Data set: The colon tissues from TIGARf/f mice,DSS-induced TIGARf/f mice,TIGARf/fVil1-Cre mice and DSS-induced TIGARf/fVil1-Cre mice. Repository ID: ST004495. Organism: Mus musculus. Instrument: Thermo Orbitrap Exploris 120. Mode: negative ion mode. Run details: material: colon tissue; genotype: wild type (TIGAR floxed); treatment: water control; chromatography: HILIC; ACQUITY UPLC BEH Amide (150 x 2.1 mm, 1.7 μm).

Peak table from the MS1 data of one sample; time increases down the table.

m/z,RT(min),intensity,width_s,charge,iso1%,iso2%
245.903,3.16,3.1e5,15,-,-,-
807.489,3.16,2.0e5,3,-,-,-
804.517,3.16,3.5e5,3,1,53,-
795.547,3.16,2.7e5,6,-,-,-
80.280,3.16,1.6e5,3,-,-,-
874.577,3.16,1.2e5,2,-,-,-
792.575,3.17,8.1e5,3,1,39,-
776.548,3.17,3.0e5,7,-,-,-
112.923,3.17,1.3e5,108,-,-,-
720.497,3.17,3.1e5,2,1,40,-
778.559,3.17,2.1e5,2,1,43,-
765.505,3.17,1.2e5,5,-,-,-
237.950,3.18,3.5e5,54,-,-,-
688.492,3.18,1.5e5,8,-,-,-
159.103,3.18,1.2e5,8,-,-,-
119.947,3.18,5.5e5,15,-,-,-
220.873,3.18,2.5e5,37,-,-,-
763.535,3.18,1.8e5,3,-,-,-
746.560,3.18,1.2e5,10,-,-,-
177.862,3.19,3.1e5,44,-,-,-
790.539,3.19,5.7e5,2,1,46,-
762.532,3.19,4.0e5,3,-,-,-
788.521,3.19,3.8e5,2,1,56,-
149.024,3.19,1.8e5,11,-,-,-
203.033,3.19,1.5e5,3,-,-,-
279.019,3.20,1.2e5,4,-,-,-
167.836,3.20,1.2e5,3,-,-,-
113.024,3.20,1.2e5,4,-,-,-
726.544,3.20,8.9e5,4,1,47,-
118.970,3.20,1.4e5,23,-,-,-
233.958,3.20,1.3e5,3,-,-,-
232.960,3.20,1.3e5,3,-,-,-
199.902,3.20,1.3e5,15,-,-,-
724.526,3.21,8.1e5,5,1,51,-
89.024,3.21,6.7e5,4,-,-,-
199.022,3.21,2.9e5,3,-,-,-
71.014,3.21,2.6e5,4,-,-,-
368.975,3.21,1.1e5,3,-,-,-
218.877,3.21,7.5e5,49,-,-,-
117.019,3.21,4.4e5,3,-,-,-
197.906,3.21,3.0e5,16,-,-,-
275.009,3.21,2.9e5,3,-,-,-
246.895,3.21,2.6e5,15,-,-,-
848.542,3.21,2.1e5,3,1,46,-
156.991,3.21,2.0e5,77,-,-,-
189.004,3.21,1.9e5,3,-,-,-
851.516,3.21,1.4e5,3,-,-,-
281.026,3.21,1.3e5,4,-,-,-
286.973,3.21,1.3e5,4,-,-,-
116.972,3.22,4.1e5,14,-,-,-
201.997,3.22,2.2e5,4,-,-,-
794.575,3.22,2.5e5,3,1,50,-
762.506,3.23,8.5e5,2,1,51,-
170.887,3.23,1.7e5,35,-,-,-
247.892,3.24,8.0e5,28,-,-,-
698.513,3.24,3.5e5,3,1,46,-
210.931,3.24,3.0e5,28,-,-,-
283.029,3.24,2.3e5,38,-,-,-
359.014,3.24,2.2e5,46,-,-,-
760.491,3.24,1.3e5,2,1,59,-
213.906,3.24,1.6e5,19,-,-,-
187.885,3.24,1.2e5,30,-,-,-
374.992,3.25,4.7e5,73,-,-,-
212.927,3.25,2.1e5,41,-,-,-
167.836,3.25,1.1e5,3,-,-,-
738.508,3.25,9.0e5,3,1,45,-
122.976,3.25,8.0e5,5,-,-,-
768.554,3.25,6.0e5,5,1,44,-
736.490,3.25,3.8e5,3,1,49,-
194.956,3.26,3.3e5,31,-,-,-
201.848,3.28,6.8e5,36,-,-,-
672.497,3.28,2.5e5,3,1,40,-
198.853,3.28,2.1e5,37,-,-,-
219.875,3.28,1.8e5,28,-,-,-
173.882,3.28,1.7e5,28,-,-,-
326.957,3.28,1.4e5,3,-,-,-
740.524,3.28,7.0e5,3,1,44,-
171.885,3.28,5.3e5,28,-,-,-
144.866,3.28,4.6e5,34,-,-,-
80.965,3.28,3.1e5,3,-,-,-
222.974,3.28,1.5e5,3,-,-,-
79.957,3.28,1.3e5,5,-,-,-
198.904,3.29,4.2e5,12,-,-,-
349.025,3.29,3.7e5,2,-,-,-
220.977,3.29,3.4e5,3,-,-,-
222.874,3.29,2.0e5,21,-,-,-
403.011,3.29,1.9e5,3,-,-,-
278.959,3.29,1.7e5,3,-,-,-
744.555,3.29,9.4e5,3,1,51,-
190.859,3.29,5.6e5,35,-,-,-
321.007,3.29,5.2e5,3,-,-,-
245.021,3.29,4.6e5,3,-,-,-
217.878,3.29,4.3e5,27,-,-,-
476.278,3.29,2.1e5,11,-,-,-
119.947,3.30,7.3e5,8,-,-,-
192.856,3.30,3.5e5,35,-,-,-
323.982,3.30,1.6e5,3,-,-,-
241.802,3.30,1.2e5,28,-,-,-
125.892,3.30,1.1e5,21,-,-,-
714.508,3.31,5.5e5,3,1,38,-
93.009,3.31,1.5e5,95,-,-,-
456.995,3.31,1.4e5,30,-,-,-
213.883,3.31,1.1e5,13,-,-,-
301.981,3.32,2.8e5,26,-,-,-
94.925,3.32,1.7e5,16,-,-,-
463.012,3.32,1.7e5,22,-,-,-
153.982,3.32,1.5e5,5,-,-,-
377.966,3.32,1.5e5,19,-,-,-
712.492,3.32,1.4e5,3,-,-,-
716.524,3.32,6.3e5,3,1,42,11
195.933,3.32,4.4e5,22,-,-,-
119.017,3.32,2.8e5,16,-,-,-
197.930,3.32,1.9e5,19,-,-,-
222.952,3.33,7.4e5,28,-,-,-
204.000,3.33,2.8e5,28,-,-,-
176.981,3.33,2.0e5,29,-,-,-
757.551,3.33,1.5e5,3,1,40,-
214.904,3.33,1.2e5,31,-,-,-
119.947,3.33,7.8e5,11,-,-,-
116.973,3.33,3.3e5,9,-,-,-
206.975,3.33,2.3e5,20,-,-,-
249.088,3.33,1.2e5,4,-,-,-
215.902,3.33,1.2e5,31,-,-,-
211.947,3.34,4.7e5,25,-,-,-
127.999,3.34,1.5e5,2,-,-,-
184.010,3.34,5.7e5,115,-,-,-
192.959,3.35,8.8e5,35,-,-,-
189.861,3.35,3.2e5,31,-,-,-
92.928,3.35,2.4e5,21,-,-,-
383.983,3.35,1.4e5,22,-,-,-
170.997,3.35,1.7e5,3,-,-,-
179.956,3.35,1.5e5,18,-,-,-
688.492,3.35,1.2e5,3,-,-,-
231.944,3.36,2.1e5,20,-,-,-
168.914,3.36,1.2e5,15,-,-,-
266.915,3.37,4.2e5,9,-,-,-
121.944,3.37,2.8e5,20,-,-,-
268.911,3.37,1.5e5,10,-,-,-
132.868,3.37,2.8e5,39,-,-,-
127.999,3.37,1.9e5,6,-,-,-
164.839,3.37,1.4e5,20,-,-,-
203.845,3.37,1.2e5,29,-,-,-
198.908,3.38,2.5e5,11,-,-,-
182.930,3.38,1.5e5,25,-,-,-
274.962,3.39,1.5e5,23,-,-,-
162.843,3.40,1.4e5,21,-,-,-
191.858,3.40,2.4e5,35,-,-,-
207.953,3.41,1.9e5,19,-,-,-
140.986,3.42,1.2e5,17,-,-,-
132.868,3.42,3.0e5,2,-,-,-
169.098,3.44,1.3e5,6,-,-,-
117.019,3.47,2.7e5,5,-,-,-
116.929,3.47,3.4e5,2,-,-,-
245.987,3.47,3.0e5,4,-,-,-
201.997,3.47,1.9e5,4,-,-,-
555.273,3.47,1.2e5,2,1,29,-
89.024,3.48,4.8e5,6,-,-,-
161.009,3.48,3.6e5,5,-,-,-
71.014,3.48,1.2e5,7,-,-,-
134.895,3.49,2.0e5,5,-,-,-
218.778,3.49,1.7e5,31,-,-,-
93.021,3.51,2.3e5,9,-,-,-
214.783,3.53,3.8e5,33,-,-,-
129.056,3.53,3.0e5,4,-,-,-
226.072,3.53,2.6e5,12,-,-,-
124.040,3.53,2.0e5,11,-,-,-
287.097,3.54,2.9e5,10,1,15,-
146.863,3.55,3.2e5,33,-,-,-
115.040,3.55,1.3e5,10,-,-,-
216.781,3.56,3.4e5,32,-,-,-
154.051,3.56,2.4e5,10,-,-,-
112.986,3.56,4.8e5,4,-,-,-
303.233,3.57,1.7e5,2,1,24,-
112.986,3.58,4.9e5,1,-,-,-
212.786,3.58,2.0e5,24,-,-,-
123.902,3.58,1.8e5,15,-,-,-
281.249,3.59,4.4e5,4,1,20,-
116.929,3.60,2.5e5,2,-,-,-
305.107,3.60,1.6e5,11,-,-,-
369.227,3.60,1.6e5,5,-,-,-
871.690,3.62,2.0e5,5,1,51,27
556.304,3.62,1.4e5,2,1,29,-
428.086,3.62,3.1e5,7,1,20,-
279.233,3.62,1.8e5,4,1,23,-
789.613,3.63,2.5e5,4,1,48,11
552.273,3.64,3.0e5,4,1,26,-
89.024,3.64,1.9e5,10,-,-,-
759.566,3.65,2.5e5,3,1,45,-
744.566,3.65,2.0e5,3,1,43,-
530.289,3.65,1.7e5,3,1,26,-
764.555,3.65,1.6e5,3,-,-,-
737.537,3.65,1.1e5,3,1,40,31
136.863,3.66,2.2e5,18,-,-,-
253.217,3.66,1.5e5,4,1,18,-
506.289,3.66,5.6e5,3,1,27,-
450.286,3.66,1.6e5,3,-,-,-
176.826,3.67,8.5e5,35,-,-,-
467.301,3.67,7.5e5,3,1,31,6
747.566,3.67,1.2e5,3,1,50,-
165.837,3.67,4.0e5,35,-,-,-
120.032,3.67,3.6e5,2,-,-,-
175.828,3.67,2.0e5,31,-,-,-
132.868,3.68,6.9e5,17,-,-,-
173.831,3.68,5.9e5,33,-,-,-
483.273,3.68,2.1e5,2,1,22,-
163.840,3.70,4.1e5,36,-,-,-
93.021,3.70,2.2e5,3,-,-,-
227.202,3.70,2.5e5,3,1,18,-
111.020,3.71,2.5e5,3,-,-,-
306.058,3.71,7.1e5,3,1,11,-
200.056,3.71,4.6e5,3,1,10,-
110.025,3.71,1.9e5,2,-,-,-
325.065,3.71,1.9e5,2,-,-,-
266.089,3.73,5.6e5,2,1,10,-
134.895,3.73,3.2e5,7,-,-,-
134.047,3.73,6.0e5,3,1,6,-
302.066,3.73,3.4e5,2,1,12,34
326.111,3.73,2.5e5,3,1,13,-
112.052,3.74,8.2e5,3,1,5,-
87.009,3.75,3.0e5,1,-,-,-
81.947,3.75,6.4e5,1,-,-,-
112.986,3.76,7.5e5,1,-,-,-
169.834,3.76,7.1e5,17,-,-,-
167.837,3.76,6.4e5,16,-,-,-
171.831,3.76,2.5e5,3,-,-,-
93.021,3.77,2.9e5,57,-,-,-
825.470,3.77,2.5e5,3,1,53,-
819.523,3.77,1.8e5,3,1,43,-
822.494,3.77,1.5e5,2,-,-,-
81.947,3.77,8.0e5,1,-,-,-
120.032,3.77,4.3e5,24,-,-,-
602.346,3.77,4.1e5,3,1,29,-
428.086,3.77,3.1e5,6,1,21,-
82.059,3.77,3.0e5,3,-,-,-
565.362,3.77,2.1e5,3,1,32,-
763.509,3.77,1.8e5,3,1,50,-
744.504,3.77,1.5e5,3,-,-,-
79.387,3.78,6.7e5,3,-,-,-
79.497,3.78,4.7e5,3,-,-,-
677.495,3.78,4.2e5,3,1,36,-
723.503,3.78,2.7e5,3,1,44,-
757.423,3.78,2.5e5,3,1,41,106
79.609,3.78,1.8e5,3,-,-,-
585.352,3.78,1.4e5,3,-,-,-
82.389,3.78,9.2e5,3,-,-,-
112.986,3.78,8.4e5,3,-,-,-
82.501,3.78,1.8e5,3,-,-,-
791.490,3.78,1.7e5,3,1,40,-
638.440,3.78,1.2e5,3,-,-,-
538.351,3.79,4.0e5,3,1,28,-
203.087,3.79,2.8e5,4,-,-,-
123.902,3.79,2.2e5,24,-,-,-
795.433,3.79,1.6e5,3,1,71,-
798.450,3.79,1.6e5,3,-,-,-
96.020,3.79,1.5e5,151,-,-,-
580.362,3.79,7.0e5,3,1,29,-
94.981,3.79,2.6e5,43,-,-,-
119.947,3.80,3.9e5,2,-,-,-
813.534,3.80,2.5e5,2,1,43,-
293.020,3.80,1.8e5,2,-,-,-
92.025,3.80,2.3e5,3,-,-,-
124.972,3.80,1.4e5,12,-,-,-
604.361,3.80,1.4e5,3,-,-,-
220.009,3.80,5.0e5,2,-,-,-
293.052,3.80,3.2e5,2,-,-,-
207.953,3.80,2.0e5,3,-,-,-
217.034,3.80,2.0e5,3,-,-,-
192.990,3.80,2.0e5,2,-,-,-
315.002,3.80,1.8e5,3,-,-,-
232.999,3.80,1.7e5,2,-,-,-
136.028,3.80,1.2e5,2,-,-,-
610.408,3.81,1.8e5,3,-,-,-
92.928,3.81,1.5e5,3,-,-,-
136.892,3.81,1.7e5,4,-,-,-
578.346,3.82,8.0e5,3,-,-,-
101.024,3.82,1.4e5,3,-,-,-
405.264,3.83,5.4e5,3,1,25,-
608.394,3.83,2.9e5,3,1,37,-
557.321,3.83,2.4e5,3,-,-,-
480.309,3.83,2.2e5,3,1,31,-
530.302,3.83,1.8e5,3,1,31,33
636.349,3.83,1.6e5,3,1,36,-
537.331,3.83,3.8e5,3,1,26,-
579.350,3.83,2.7e5,3,-,-,-
214.783,3.83,2.1e5,2,-,-,-
216.781,3.83,2.1e5,2,-,-,-
212.786,3.83,1.2e5,2,-,-,-
626.346,3.84,2.4e5,3,1,33,-
596.394,3.84,1.9e5,3,1,35,-
743.501,3.85,1.6e5,2,-,-,-
801.480,3.85,1.4e5,2,-,-,-
602.346,3.85,8.9e5,3,1,31,-
508.340,3.85,8.4e5,3,-,-,-
585.352,3.85,7.4e5,3,1,32,-
466.090,3.85,1.9e5,2,2,62,-
640.336,3.85,1.3e5,3,1,27,-
680.354,3.85,1.3e5,3,-,-,-
558.333,3.86,7.2e5,3,1,31,30
664.381,3.86,7.1e5,3,1,32,9
606.378,3.86,1.7e5,3,1,39,-
129.056,3.86,1.1e5,10,-,-,-
604.362,3.86,3.6e5,3,1,30,-
746.383,3.86,1.2e5,3,1,41,-
116.929,3.87,3.0e5,20,-,-,-
667.356,3.87,1.2e5,2,-,-,-
563.347,3.87,3.0e5,3,1,31,-
509.344,3.87,2.6e5,3,-,-,-
740.370,3.87,2.3e5,3,1,32,-
220.875,3.87,1.1e5,4,-,-,-
268.920,3.88,2.2e5,4,-,-,-
506.325,3.88,1.7e5,3,1,30,-
583.337,3.88,1.5e5,3,-,-,-
556.318,3.88,1.2e5,2,-,-,-
662.365,3.88,1.1e5,3,-,-,-
245.895,3.88,7.6e5,3,-,-,-
218.877,3.88,2.6e5,4,-,-,-
171.831,3.88,1.9e5,8,-,-,-
222.873,3.88,1.7e5,4,-,-,-
184.899,3.88,1.2e5,4,-,-,-
216.880,3.89,4.1e5,4,-,-,-
201.848,3.89,3.4e5,5,-,-,-
190.859,3.89,2.8e5,3,-,-,-
144.866,3.89,2.3e5,5,-,-,-
146.863,3.89,1.9e5,3,-,-,-
192.856,3.89,1.8e5,3,-,-,-
171.885,3.89,1.3e5,2,-,-,-
224.871,3.89,1.3e5,3,-,-,-
464.315,3.89,4.5e5,3,1,23,-
131.071,3.89,3.4e5,3,-,-,-
99.008,3.89,1.3e5,2,-,-,-
561.331,3.89,2.5e5,3,-,-,-
407.280,3.90,3.0e5,3,1,32,-
392.119,3.90,2.1e5,3,-,-,-
216.925,3.90,1.3e5,42,-,-,-
581.321,3.90,1.2e5,3,-,-,-
112.986,3.90,7.8e5,24,-,-,-
342.077,3.90,6.1e5,3,-,-,-
418.096,3.90,3.2e5,7,1,17,-
191.020,3.90,1.8e5,3,-,-,-
582.342,3.90,1.4e5,2,-,-,-
171.986,3.90,1.4e5,4,-,-,-
176.843,3.90,1.2e5,39,-,-,-
528.309,3.90,1.2e5,2,1,32,-
482.316,3.90,1.1e5,3,-,-,-
467.301,3.91,3.4e5,3,1,29,-
211.929,3.91,2.6e5,3,-,-,-
504.309,3.91,1.6e5,3,1,32,-
794.338,3.91,1.2e5,3,1,32,-
566.383,3.91,3.3e5,3,1,27,-
238.948,3.91,2.7e5,3,-,-,-
99.009,3.91,2.3e5,2,-,-,-
712.335,3.92,3.8e5,3,1,39,11
129.019,3.92,3.0e5,3,-,-,-
498.354,3.92,2.6e5,3,-,-,-
1049.678,3.92,2.4e5,2,-,-,-
652.324,3.92,1.7e5,3,1,29,-
470.323,3.92,1.4e5,3,-,-,-
425.123,3.92,2.7e5,3,-,-,-
612.305,3.92,2.3e5,3,1,31,-
639.325,3.92,2.0e5,3,-,-,-
718.352,3.92,1.9e5,3,1,34,-
513.311,3.93,3.9e5,2,1,24,-
500.278,3.93,6.3e5,2,1,29,-
524.278,3.93,1.9e5,3,1,31,-
552.331,3.94,8.5e5,3,1,31,-
460.283,3.94,1.2e5,3,-,-,-
191.858,3.94,1.3e5,17,-,-,-
245.895,3.95,7.0e5,14,-,-,-
216.880,3.95,4.2e5,16,-,-,-
189.862,3.95,1.4e5,17,-,-,-
247.892,3.95,1.3e5,6,-,-,-
209.949,3.95,8.2e5,14,1,13,-
540.367,3.96,5.4e5,3,1,32,-
167.837,3.96,5.4e5,38,-,-,-
478.294,3.96,5.2e5,3,1,25,-
218.877,3.96,2.5e5,14,-,-,-
209.046,3.97,3.4e5,2,1,14,-
244.897,3.97,1.4e5,16,-,-,-
526.315,3.98,8.7e5,3,1,30,-
452.278,3.99,3.4e5,3,1,26,-
834.529,3.99,2.5e5,3,1,60,-
528.308,3.99,1.6e5,2,1,33,-
909.549,3.99,1.5e5,2,1,49,-
214.783,4.00,4.2e5,35,-,-,-
169.878,4.00,2.7e5,74,-,-,-
506.325,4.00,1.4e5,2,1,26,-
504.309,4.00,1.2e5,3,1,32,-
211.947,4.00,1.2e5,14,-,-,-
810.529,4.00,2.1e5,3,1,40,-
883.534,4.01,5.5e5,3,1,50,-
123.902,4.01,1.9e5,33,-,-,-
194.878,4.01,1.9e5,42,-,-,-
524.278,4.01,4.8e5,2,1,31,-
116.929,4.01,3.4e5,5,-,-,-
216.781,4.02,3.8e5,36,-,-,-
881.518,4.02,2.1e5,2,1,53,-
304.104,4.02,8.6e5,7,1,15,-
122.976,4.02,6.1e5,3,-,-,-
192.881,4.02,1.6e5,41,-,-,-
116.929,4.03,4.0e5,3,-,-,-
